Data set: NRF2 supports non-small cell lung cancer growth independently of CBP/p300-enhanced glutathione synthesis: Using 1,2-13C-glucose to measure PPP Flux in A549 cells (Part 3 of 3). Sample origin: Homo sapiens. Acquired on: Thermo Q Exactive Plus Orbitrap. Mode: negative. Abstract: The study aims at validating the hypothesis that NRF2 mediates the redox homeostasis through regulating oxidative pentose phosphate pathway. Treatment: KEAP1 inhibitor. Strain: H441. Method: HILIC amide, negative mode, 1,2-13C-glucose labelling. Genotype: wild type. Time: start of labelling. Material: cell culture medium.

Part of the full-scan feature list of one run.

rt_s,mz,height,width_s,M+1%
119,142.974,1.6e5,30,-
120,305.023,1.0e5,3,-
120,135.970,1.0e6,2,-
120,98.023,8.8e5,11,6
121,116.933,2.1e5,6,-
121,286.912,1.4e5,3,-
121,127.050,9.8e4,7,-
121,169.876,3.2e5,1,-
121,167.877,3.0e5,37,-
121,61.020,1.0e5,1,-
121,346.260,7.7e4,9,-
121,236.953,3.9e5,2,-
121,225.926,8.1e4,2,-
122,213.879,1.9e5,1,-
122,257.819,1.8e5,1,-
122,248.850,3.0e5,2,-
122,316.890,1.5e5,2,-
122,309.171,7.1e4,2,-
122,130.991,1.5e6,2,-
122,119.946,7.0e5,3,-
122,195.905,5.6e5,2,13
122,249.100,5.0e5,7,-
122,122.975,1.9e5,3,-
122,176.038,1.4e5,3,-
122,129.990,1.2e5,6,-
122,219.054,1.1e5,2,-
122,230.025,8.7e4,4,-
122,303.013,1.8e6,11,10
122,213.017,1.4e6,7,8
122,310.036,6.0e5,2,21
122,431.229,4.8e5,2,23
122,230.034,3.5e5,3,-
122,112.014,2.8e5,11,-
122,121.943,2.2e5,3,-
122,228.027,2.0e5,7,-
122,187.046,1.8e5,2,-
122,119.975,1.5e5,2,-
122,137.985,1.5e5,2,-
122,277.033,1.4e5,6,-
122,302.091,1.4e5,2,-
122,144.040,1.3e5,3,-
122,277.096,1.2e5,2,-
122,277.978,1.1e5,2,-
122,273.038,1.0e5,3,-
122,406.987,1.0e5,1,-
122,168.066,9.2e4,5,-
122,161.935,9.2e4,3,-
122,235.072,8.6e4,2,-
122,186.076,7.8e4,2,-
122,278.080,7.7e4,2,-
122,362.980,7.6e4,3,-
122,127.947,7.5e4,13,-
123,155.910,1.6e6,3,13
123,135.970,1.3e6,2,4
123,160.934,5.8e5,3,-
123,175.000,3.3e5,11,-
123,371.105,3.3e5,4,-
123,238.913,2.4e5,2,-
123,186.924,1.8e5,2,-
123,176.960,1.7e5,2,-
123,161.841,1.4e5,2,-
123,118.040,1.3e5,2,-
123,275.981,1.3e5,2,-
123,172.829,1.3e5,3,-
123,125.898,1.2e5,4,-
123,150.889,1.2e5,6,-
123,241.050,1.1e5,1,-
123,286.772,1.1e5,3,-
123,315.067,8.5e4,4,-
123,469.141,8.0e4,3,-
123,158.039,7.9e4,4,-
123,270.798,7.6e4,3,-
123,309.101,7.6e4,5,-
123,195.077,7.3e4,3,-
123,277.007,7.0e4,1,-
123,167.836,1.3e6,14,-
123,169.833,1.3e6,15,-
123,132.899,1.1e6,10,-
123,137.891,7.8e5,10,-
123,171.831,6.9e5,14,-
123,275.036,3.9e5,10,-
123,162.841,3.1e5,3,-
123,85.998,2.8e5,34,-
123,138.889,2.4e5,2,-
123,156.042,2.2e5,2,-
123,300.067,2.2e5,5,-
123,170.832,2.2e5,4,-
123,200.030,2.1e5,2,-
123,168.835,1.9e5,3,-
123,195.810,1.7e5,2,-
123,342.078,1.6e5,4,-
123,159.844,1.4e5,5,-
123,199.804,1.1e5,2,-
123,262.784,9.0e4,4,-
123,323.020,8.9e4,9,-
123,222.990,8.8e4,1,-
123,210.842,8.1e4,4,-
123,185.045,7.8e4,5,-
123,346.117,7.5e4,3,-
123,103.972,6.4e5,2,-
123,159.904,2.8e5,3,-
123,105.969,2.7e5,2,-
123,138.032,1.0e5,3,-
123,173.967,1.0e5,2,-
123,284.775,9.2e4,3,-
123,240.028,8.7e4,6,-
123,212.033,7.4e4,5,-
123,152.883,1.5e5,5,-
123,273.057,1.4e5,7,-
123,171.888,1.2e5,6,-
123,442.141,1.1e5,2,-
123,158.870,8.0e4,4,-
123,300.749,7.6e4,3,-
124,132.885,3.1e5,8,-
124,351.022,1.5e5,4,-
124,153.030,1.2e5,7,-
124,262.989,9.5e4,23,-
124,168.913,2.2e5,8,-
124,372.107,8.2e4,2,-
124,286.912,1.1e6,6,-
124,128.891,7.3e5,2,-
124,160.841,2.1e5,7,-
124,287.911,1.9e5,4,-
124,290.905,7.3e4,2,-
124,288.909,5.1e5,6,-
124,232.924,5.0e5,6,-
124,248.846,4.7e5,5,-
124,211.931,3.5e5,6,21
124,272.883,3.0e5,2,-
124,314.995,2.4e5,10,-
124,562.874,1.5e5,6,-
124,364.889,1.4e5,3,-
124,202.828,1.0e5,4,-
124,289.908,8.4e4,3,-
124,366.886,8.3e4,1,-
124,139.039,7.6e4,7,-
125,119.034,1.3e6,1,-
125,123.901,6.1e5,11,-
125,76.953,2.7e5,8,-
125,125.899,2.3e5,3,-
125,100.932,2.2e5,6,-
125,336.898,2.0e5,6,-
125,134.898,1.3e5,7,-
125,173.885,9.5e4,3,-
125,93.045,1.9e6,2,-
125,132.953,3.1e5,10,-
125,236.929,1.4e5,5,-
125,386.944,8.8e4,5,-
125,112.895,8.6e4,3,-
125,144.869,1.4e6,3,-
125,132.867,1.0e6,4,-
125,172.957,5.3e5,6,-
125,178.839,5.3e5,9,-
125,153.868,4.4e5,10,-
125,116.971,3.3e5,10,-
125,560.876,3.3e5,10,-
125,124.990,3.2e5,7,-
125,192.958,2.7e5,9,-
125,78.950,1.9e5,8,-
125,173.828,1.9e5,12,-
125,233.924,9.0e4,6,-
125,128.891,7.5e5,3,-
125,311.912,2.4e5,5,-
125,385.228,1.2e5,5,-
125,194.955,9.3e4,5,-
125,234.921,7.9e4,4,-
126,93.045,1.6e6,3,-
126,346.872,1.3e6,7,-
126,176.842,1.3e6,9,-
126,312.908,7.7e5,5,23
126,108.901,6.6e5,7,-
126,154.946,1.7e5,6,-
126,333.916,9.3e4,5,-
126,90.008,7.2e4,10,-
126,144.869,1.4e6,4,-
126,348.869,9.9e5,7,-
126,130.888,8.0e5,8,16
126,180.839,7.0e5,9,-
126,134.864,5.9e5,8,-
126,135.944,2.4e5,8,-
126,268.901,1.8e5,6,-
126,129.892,1.6e5,2,-
126,127.896,8.4e4,11,-
126,315.905,8.3e4,4,-
126,331.919,3.3e5,4,-
126,300.968,1.7e5,6,-
127,252.941,4.5e5,9,-
127,241.030,1.7e5,11,-
127,254.938,1.7e5,10,-
127,70.945,1.7e5,8,-
127,234.931,1.3e5,4,-
127,249.002,7.4e4,4,-
127,178.842,9.1e5,9,-
127,110.898,4.2e5,8,-
127,222.990,7.7e4,6,-
127,146.866,1.4e6,7,-
127,148.863,4.8e5,7,-
127,155.865,2.7e5,10,-
127,252.978,2.1e5,5,-
127,197.957,1.6e5,9,-
